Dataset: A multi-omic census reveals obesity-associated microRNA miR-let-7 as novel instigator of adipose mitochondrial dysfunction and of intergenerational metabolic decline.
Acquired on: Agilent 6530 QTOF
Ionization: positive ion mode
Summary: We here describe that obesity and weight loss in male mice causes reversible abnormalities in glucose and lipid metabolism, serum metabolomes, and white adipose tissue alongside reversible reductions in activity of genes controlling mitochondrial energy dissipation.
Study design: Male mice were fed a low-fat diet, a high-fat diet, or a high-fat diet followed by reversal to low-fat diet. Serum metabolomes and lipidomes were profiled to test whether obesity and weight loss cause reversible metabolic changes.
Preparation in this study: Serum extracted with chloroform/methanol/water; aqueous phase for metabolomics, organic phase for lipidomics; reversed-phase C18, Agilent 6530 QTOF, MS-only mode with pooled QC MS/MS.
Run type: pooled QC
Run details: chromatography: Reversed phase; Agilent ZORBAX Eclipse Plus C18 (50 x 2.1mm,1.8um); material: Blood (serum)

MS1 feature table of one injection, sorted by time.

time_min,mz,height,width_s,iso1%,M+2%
1.60,334.971,1.3e3,3,-,-
1.60,661.325,1.2e3,2,-,-
1.60,116.104,1.2e3,3,-,-
1.60,150.984,9.9e2,5,-,-
1.60,287.047,8.7e2,2,-,-
1.60,104.068,6.8e2,5,-,-
1.60,162.529,1.7e3,3,-,-
1.60,511.128,1.5e3,2,-,-
1.60,289.042,1.4e3,2,-,-
1.60,329.030,1.3e3,3,-,-
1.60,533.108,1.2e3,2,-,-
1.60,387.015,1.0e3,3,-,-
1.60,150.979,8.7e2,6,-,-
1.60,319.049,8.4e2,3,-,-
1.61,345.001,1.5e3,3,-,-
1.61,180.102,1.4e3,3,-,-
1.61,127.039,1.1e3,6,-,-
1.61,85.028,9.3e2,8,-,-
1.61,137.050,9.3e2,4,-,-
1.61,90.506,7.5e2,5,-,-
1.61,190.071,4.1e3,3,-,-
1.61,198.105,1.3e3,2,-,-
1.61,110.013,9.5e2,3,-,-
1.61,219.044,8.9e2,2,-,-
1.61,122.964,8.3e2,20,-,-
1.61,264.056,7.5e2,2,-,-
1.62,98.984,1.7e3,6,-,-
1.62,366.115,1.1e3,7,-,-
1.62,348.069,7.7e2,6,-,-
1.62,212.052,4.1e3,3,-,-
1.62,105.055,2.6e3,3,-,-
1.62,199.998,1.1e3,2,-,-
1.62,134.083,7.2e2,3,-,-
1.63,314.132,2.1e3,2,-,-
1.63,224.128,1.4e3,20,-,-
1.63,161.002,6.8e2,7,-,-
1.64,238.094,1.8e3,3,-,-
1.64,236.999,9.2e2,3,-,-
1.65,304.137,1.9e3,4,-,-
1.65,110.010,1.2e3,10,-,-
1.65,142.954,1.0e3,6,-,-
1.65,273.156,7.6e2,3,-,-
1.65,151.038,9.8e2,10,-,-
1.65,133.927,7.5e2,10,-,-
1.66,361.137,3.9e3,4,25,-
1.66,131.930,1.7e3,9,-,-
1.66,126.019,1.5e3,9,-,-
1.66,214.081,1.2e3,2,-,-
1.66,456.235,1.1e3,2,-,-
1.66,113.964,8.7e2,8,-,-
1.66,265.023,9.8e2,4,-,-
1.66,146.072,9.5e2,10,-,-
1.67,245.160,1.2e3,2,-,-
1.67,292.118,1.0e3,3,-,-
1.67,162.075,8.7e2,3,-,-
1.67,322.129,1.5e3,3,-,-
1.67,224.126,9.7e2,3,-,-
1.67,134.079,7.1e2,6,-,-
1.68,233.115,1.8e3,3,-,-
1.68,175.118,1.5e3,9,-,-
1.68,178.123,1.1e3,14,-,-
1.68,377.108,9.0e2,4,-,-
1.69,278.125,3.9e3,3,-,-
1.69,226.046,3.3e3,4,-,-
1.69,77.039,2.6e3,3,-,-
1.69,568.190,1.7e3,2,39,-
1.69,192.124,1.6e3,2,-,-
1.69,103.051,1.2e3,1,-,-
1.69,105.045,7.2e2,3,-,-
1.69,107.050,2.9e3,3,-,-
1.69,453.052,2.8e3,2,32,44
1.69,220.037,2.6e3,2,-,-
1.69,95.050,2.4e3,3,-,-
1.69,582.173,1.7e3,2,50,-
1.69,417.075,1.4e3,2,-,-
1.69,363.155,1.4e3,2,-,-
1.69,266.035,1.3e3,3,-,-
1.69,749.263,1.2e3,2,-,-
1.69,109.072,8.2e2,2,-,-
1.69,163.062,7.1e2,4,-,-
1.69,154.056,7.0e2,3,-,-
1.70,282.006,2.3e3,3,-,-
1.70,112.050,1.8e3,3,-,-
1.70,598.145,1.6e3,2,37,-
1.70,108.080,7.8e2,2,-,-
1.70,139.964,7.4e2,7,-,-
1.70,280.092,4.2e3,3,18,-
1.70,258.109,1.7e3,2,-,-
1.70,273.978,7.3e2,4,-,-
1.71,344.131,2.6e3,6,-,-
1.71,271.978,1.5e3,4,-,-
1.71,120.060,1.2e3,3,-,-
1.71,296.065,1.1e3,3,-,-
1.71,279.126,8.2e2,2,-,-
1.72,89.508,2.8e3,16,-,-
1.72,230.158,1.2e3,13,-,-
1.72,116.976,1.1e3,11,-,-
1.72,153.042,8.0e2,2,-,-
1.72,353.135,2.2e3,3,-,-
1.72,202.029,1.1e3,2,-,-
1.72,348.161,8.5e2,3,-,-
1.72,186.072,7.2e2,3,-,-
1.73,215.015,1.5e3,3,-,-
1.73,130.008,2.5e3,5,-,-
1.73,130.526,8.0e2,6,-,-
1.73,109.075,7.9e2,2,-,-
1.73,130.967,7.7e2,9,-,-
1.74,228.085,1.6e3,4,-,-
1.74,327.081,9.2e2,3,-,-
1.74,81.937,8.6e2,6,-,-
1.74,166.100,7.4e2,3,-,-
1.75,305.098,1.1e3,3,-,-
1.75,148.058,7.0e2,3,-,-
1.75,97.969,1.8e3,13,-,-
1.75,208.064,1.8e3,3,-,-
1.75,167.014,1.2e3,12,-,-
1.75,154.968,1.0e3,12,-,-
1.75,128.069,7.8e2,5,-,-
1.75,173.073,7.6e2,3,-,-
1.76,125.987,3.8e3,16,-,-
1.76,102.013,3.0e3,15,-,-
1.76,179.991,1.7e3,5,-,-
1.76,61.039,1.2e3,8,-,-
1.76,84.959,9.3e2,6,-,-
1.76,96.961,7.1e2,5,-,-
1.76,221.092,2.7e3,3,-,-
1.76,194.119,2.3e3,3,-,-
1.76,135.003,2.1e3,5,-,-
1.76,159.022,1.2e3,3,-,-
1.76,186.076,9.2e2,2,-,-
1.76,202.027,8.6e2,3,-,-
1.76,59.061,7.7e2,5,-,-
1.77,158.963,2.5e3,11,-,-
1.77,81.522,2.1e3,6,-,-
1.77,131.930,1.9e3,11,-,-
1.77,154.967,9.3e2,2,-,-
1.77,147.002,8.5e2,1,-,-
1.77,265.026,8.5e2,2,-,-
1.77,195.994,7.7e2,10,-,-
1.77,371.605,9.9e2,4,-,-
1.77,316.113,9.9e2,1,-,-
1.77,139.964,9.3e2,2,-,-
1.78,188.091,1.6e3,2,-,-
1.78,223.991,9.0e2,7,-,-
1.78,90.508,7.4e2,12,-,-
1.78,150.061,1.2e3,3,-,-
1.79,142.951,7.6e2,4,-,-
1.80,189.000,1.3e3,2,-,-
1.80,221.995,9.3e2,3,-,-
1.80,136.064,2.2e3,3,-,-
1.80,303.010,2.0e3,4,-,-
1.80,69.071,1.6e3,2,-,-
1.80,184.982,1.1e3,8,-,-
1.80,87.175,1.0e3,2,-,-
1.80,405.181,1.0e3,2,-,-
1.81,154.083,3.8e3,3,-,-
1.81,304.046,2.7e3,3,-,-
1.81,176.067,2.0e3,3,-,-
1.81,156.981,2.0e3,7,-,-
1.81,414.094,1.6e3,3,-,-
1.81,419.168,1.2e3,3,-,-
1.81,115.074,1.1e3,2,-,-
1.81,536.273,8.9e2,2,-,-
1.81,419.314,7.3e2,11,-,-
1.81,377.067,7.1e2,2,-,-
1.81,141.015,3.6e3,4,-,-
1.81,288.075,3.2e3,2,-,-
1.81,174.124,2.3e3,3,-,-
1.81,326.030,1.5e3,3,-,-
1.81,175.117,1.4e3,9,-,-
1.81,427.159,1.2e3,3,-,-
1.81,312.962,9.8e2,3,-,-
1.81,428.085,9.1e2,3,-,-
1.81,135.107,8.2e2,2,-,-
1.81,523.207,7.5e2,2,-,-
1.81,324.987,7.2e2,4,-,-
1.81,179.057,7.1e2,2,-,-
1.82,322.108,3.6e3,2,-,-
1.82,73.030,2.0e3,2,-,-
1.82,119.035,1.8e3,4,-,-
1.82,55.018,9.1e2,3,-,-
1.82,406.098,9.1e2,2,-,-
1.82,290.980,8.5e2,3,-,-
1.82,436.991,8.2e2,3,-,-
1.82,324.996,7.0e2,4,-,-
1.82,379.044,3.3e3,4,19,-
1.82,255.002,2.8e3,5,21,-
1.82,289.973,2.4e3,3,-,-
1.82,259.029,2.1e3,3,-,-
1.82,393.035,1.9e3,3,-,-
1.82,392.114,1.8e3,4,-,-
1.82,212.986,1.1e3,4,-,-
1.82,150.057,8.3e2,5,-,-
1.82,302.048,8.3e2,3,-,-
1.83,296.993,1.3e3,4,-,-
1.83,215.984,1.3e3,3,-,-
1.83,337.045,1.1e3,2,-,-
1.83,99.506,1.0e3,2,-,-
1.83,408.001,1.0e3,3,-,-
1.83,111.017,8.1e2,3,-,-
1.83,182.029,1.5e3,5,-,-
1.83,353.018,1.3e3,5,-,-
1.83,211.985,1.3e3,3,-,-
1.83,441.082,1.1e3,4,-,-
1.83,262.024,8.4e2,3,-,-
1.83,161.002,7.2e2,9,-,-
1.84,198.008,2.5e3,5,-,-
1.84,130.050,1.7e3,6,-,-
1.85,230.025,2.6e3,3,-,-
1.85,198.006,2.3e3,3,-,-
1.85,165.057,1.3e3,7,-,-
1.85,72.938,8.8e2,11,-,-
1.85,223.988,7.2e2,4,-,-
1.85,111.013,6.8e2,3,-,-
1.85,90.504,1.3e3,5,-,-
1.85,128.071,8.0e2,4,-,-
1.85,207.009,6.9e2,6,-,-
1.86,169.059,3.8e3,3,-,-
1.86,245.161,3.7e3,3,18,-
1.86,174.954,1.2e3,5,-,-
1.86,238.982,9.6e2,3,-,-
1.86,322.124,1.4e3,2,-,-
1.86,183.080,1.3e3,4,-,-
1.86,262.131,1.3e3,3,-,-
1.86,248.147,1.1e3,5,-,-
1.86,103.038,1.1e3,9,-,-
1.86,90.507,1.1e3,2,-,-
1.86,122.964,8.5e2,4,-,-
1.86,377.109,7.7e2,2,-,-
1.87,147.077,4.3e3,4,-,-
1.87,89.508,3.0e3,5,-,-
1.87,129.066,2.0e3,3,-,-
1.87,348.139,1.6e3,3,-,-
1.87,144.065,1.2e3,4,-,-
1.87,202.086,8.2e2,3,-,-
1.87,151.037,7.2e2,5,-,-
1.87,135.004,6.9e2,4,-,-
1.87,361.137,3.2e3,4,25,-
1.87,154.048,2.8e3,3,-,-
1.87,158.962,2.3e3,3,-,-
1.87,130.008,1.6e3,3,-,-
1.87,179.990,9.3e2,1,-,-
1.87,174.958,8.6e2,2,-,-
1.87,110.010,8.1e2,4,-,-
1.88,316.136,3.0e3,4,-,-
1.88,90.055,2.5e3,3,-,-
1.88,419.313,7.1e2,5,-,-
1.88,146.077,6.9e2,2,-,-
1.88,230.155,8.2e2,3,-,-
1.88,248.150,7.3e2,5,-,-
1.89,186.077,7.0e2,3,-,-
1.89,130.046,1.2e3,17,-,-
1.90,119.089,1.4e3,6,-,-
1.90,307.082,9.5e2,4,-,-
1.90,352.088,8.2e2,3,-,-
1.90,147.025,7.4e2,2,-,-
1.91,351.089,3.1e3,3,-,-
1.91,269.028,1.7e3,3,-,-
1.91,366.063,1.3e3,3,-,-
1.91,134.029,9.7e2,3,-,-
1.91,139.962,8.7e2,4,-,-
1.91,241.026,3.6e3,3,-,-
1.91,113.964,2.8e3,4,-,-
1.91,189.009,2.4e3,5,-,-
1.91,43.018,1.6e3,3,-,-
1.91,261.028,1.4e3,4,-,-
1.91,164.995,1.3e3,2,-,-
1.91,183.083,9.5e2,3,-,-
1.91,165.052,8.4e2,4,-,-
1.91,105.012,8.1e2,2,-,-
1.91,339.037,7.0e2,4,-,-
1.92,105.055,3.0e3,3,-,-
1.92,351.092,3.0e3,3,-,-
1.92,275.048,2.7e3,3,-,-
1.92,61.008,2.5e3,6,-,-
1.92,241.156,1.5e3,11,-,-
1.92,98.984,1.4e3,14,-,-
1.92,185.042,1.2e3,4,-,-
1.92,204.981,1.0e3,3,-,-
1.92,144.066,9.8e2,2,-,-
1.92,142.957,9.1e2,8,-,-
1.92,128.068,8.6e2,4,-,-
1.92,361.133,7.7e2,5,-,-
1.92,175.018,2.2e3,5,-,-
1.92,61.039,1.5e3,3,-,-
1.92,184.029,1.3e3,3,-,-
1.92,69.034,9.1e2,4,-,-
1.92,282.029,8.1e2,2,-,-
1.93,200.089,1.6e3,3,-,-
1.93,188.049,1.0e3,4,-,-
1.93,309.076,7.7e2,2,-,-
1.93,133.009,7.3e2,4,-,-
1.93,172.957,3.0e3,15,-,-
1.93,263.074,1.3e3,7,-,-
1.94,203.010,1.8e3,2,-,-
1.94,131.930,1.6e3,3,-,-
1.94,158.078,1.4e3,3,-,-
1.94,174.956,1.4e3,3,-,-
1.94,221.024,9.9e2,4,-,-
1.94,224.999,8.3e2,2,-,-
1.94,178.123,1.0e3,11,-,-
1.95,110.011,8.3e2,2,-,-
1.96,203.052,2.8e3,9,-,-
1.96,301.141,1.4e3,4,-,-
1.96,340.161,1.2e3,3,-,-
1.96,175.120,1.1e3,10,-,-
1.96,440.234,1.0e3,2,-,-
1.96,329.139,9.3e2,2,-,-
1.96,243.981,9.1e2,3,-,-
1.97,440.228,1.5e3,3,-,-
1.97,549.341,1.4e3,2,-,-
1.97,492.174,7.2e2,3,-,-
1.97,152.025,6.8e2,5,-,-
1.97,222.001,6.8e2,5,-,-
1.97,154.084,4.2e3,3,11,-
1.97,232.027,2.5e3,5,-,-
1.97,448.210,2.4e3,3,-,-
1.97,432.239,2.0e3,3,-,-
1.97,418.250,1.9e3,2,-,-
1.97,317.118,1.4e3,3,-,-
1.97,363.121,1.4e3,3,-,-
1.97,470.190,1.3e3,3,-,-
1.97,220.072,7.1e2,2,-,-
1.98,353.092,1.7e3,3,-,-
1.98,162.114,1.0e3,2,-,-
1.98,366.135,8.8e2,3,-,-
1.98,333.162,7.7e2,3,-,-
1.98,141.072,6.8e2,3,-,-
1.99,252.636,9.7e2,4,-,-
1.99,504.259,1.3e3,4,-,-
2.00,251.064,2.3e3,3,-,-
2.00,364.123,1.1e3,2,-,-
2.00,404.135,7.9e2,2,-,-
2.01,193.098,3.1e3,3,-,-
2.01,99.046,1.1e3,4,-,-
2.01,117.055,1.1e3,3,-,-
2.02,428.078,2.3e3,3,-,-
2.02,113.034,2.2e3,3,-,-
2.02,223.991,8.9e2,9,-,-
2.02,167.014,8.5e2,7,-,-
2.03,136.054,2.3e3,6,-,-
2.03,99.043,1.3e3,6,-,-
2.03,314.134,1.5e3,4,-,-
2.03,419.319,9.1e2,7,-,-
2.04,316.136,3.3e3,5,20,-
2.04,269.105,9.7e2,2,-,-
2.04,84.960,9.2e2,8,-,-
2.05,130.007,2.5e3,6,-,-
2.05,223.068,2.3e3,2,-,-
2.05,154.968,1.1e3,3,-,-
2.05,167.012,1.1e3,8,-,-
2.05,189.003,7.9e2,5,-,-
2.05,174.124,7.2e2,2,-,-
2.05,186.074,1.8e3,4,-,-
2.05,234.135,1.1e3,5,-,-
2.05,124.087,8.6e2,4,-,-
2.05,123.053,7.8e2,7,-,-
2.06,174.955,1.0e3,13,-,-
2.06,196.096,9.3e2,3,-,-
2.06,184.985,9.1e2,8,-,-
2.07,182.082,2.0e3,11,-,-
2.07,184.052,1.2e3,2,-,-
2.07,142.961,9.3e2,8,-,-
2.07,419.313,8.1e2,5,-,-
2.08,313.040,3.1e3,1,-,-
2.08,185.045,1.3e3,3,-,-
2.08,189.011,1.1e3,2,-,-
2.08,295.156,2.3e3,3,-,-
2.08,200.002,2.2e3,4,-,-
2.08,87.044,2.1e3,3,-,-
2.08,274.127,2.1e3,3,-,-
2.08,329.010,1.8e3,3,-,-
2.08,156.042,1.1e3,3,-,-
2.08,101.078,9.4e2,4,-,-
2.08,59.055,8.3e2,2,-,-
2.08,188.051,7.3e2,4,-,-
2.09,149.019,2.3e3,3,-,-
2.09,335.028,2.0e3,3,-,-
2.09,233.060,2.0e3,3,-,-
2.09,147.075,1.8e3,2,-,-
2.09,241.026,1.3e3,3,-,-
2.09,113.963,1.1e3,8,-,-
2.09,273.155,1.1e3,3,-,-
2.09,445.081,8.5e2,2,-,-
2.10,225.002,9.1e2,5,-,-
2.10,203.973,7.3e2,4,-,-
2.10,289.069,1.7e3,3,-,-
2.10,311.052,1.2e3,4,-,-
2.11,191.022,1.2e3,4,-,-
2.11,178.122,1.0e3,6,-,-
2.12,154.973,9.5e2,4,-,-
2.12,180.991,9.1e2,8,-,-
2.12,230.153,7.1e2,7,-,-
2.12,243.096,3.4e3,3,-,-
2.12,146.073,7.5e2,5,-,-
2.13,574.162,1.3e3,3,-,-
2.13,369.010,1.1e3,4,-,-
2.13,195.993,9.6e2,17,-,-
2.14,443.128,2.6e3,3,-,-
2.14,215.138,1.1e3,3,-,-
